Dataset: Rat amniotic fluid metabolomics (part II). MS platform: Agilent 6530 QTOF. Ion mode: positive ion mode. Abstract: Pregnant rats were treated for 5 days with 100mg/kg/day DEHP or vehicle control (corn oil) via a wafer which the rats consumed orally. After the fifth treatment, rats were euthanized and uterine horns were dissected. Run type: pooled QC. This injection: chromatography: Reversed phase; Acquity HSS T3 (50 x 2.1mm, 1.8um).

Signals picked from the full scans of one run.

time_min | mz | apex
22.69 | 860.537 | 5.2e3
22.69 | 503.825 | 5.0e3
22.69 | 514.844 | 4.7e3
22.69 | 718.458 | 4.7e3
22.69 | 540.866 | 4.3e3
22.69 | 541.863 | 4.2e3
22.69 | 714.437 | 4.1e3
22.69 | 707.478 | 3.9e3
22.69 | 719.459 | 3.9e3
22.70 | 675.486 | 3.1e4
22.70 | 509.380 | 3.0e4
22.70 | 623.433 | 2.9e4
22.70 | 282.275 | 2.8e4
22.70 | 842.557 | 2.6e4
22.70 | 530.365 | 2.0e4
22.70 | 357.300 | 1.9e4
22.70 | 676.470 | 1.8e4
22.70 | 385.275 | 1.5e4
22.70 | 363.294 | 1.2e4
22.70 | 598.301 | 1.0e4
22.70 | 848.571 | 1.0e4
22.70 | 198.127 | 9.7e3
22.70 | 693.459 | 8.9e3
22.70 | 376.273 | 8.7e3
22.70 | 694.457 | 8.3e3
22.70 | 338.243 | 8.0e3
22.70 | 502.368 | 6.9e3
22.70 | 335.252 | 6.1e3
22.70 | 395.261 | 5.8e3
22.70 | 696.440 | 4.6e3
22.70 | 830.544 | 4.5e3
22.71 | 534.389 | 2.8e4
22.71 | 531.365 | 2.3e4
22.71 | 443.315 | 1.7e4
22.71 | 575.402 | 1.4e4
22.71 | 542.380 | 1.4e4
22.71 | 304.260 | 1.1e4
22.71 | 504.339 | 1.0e4
22.71 | 263.237 | 1.0e4
22.71 | 362.192 | 9.7e3
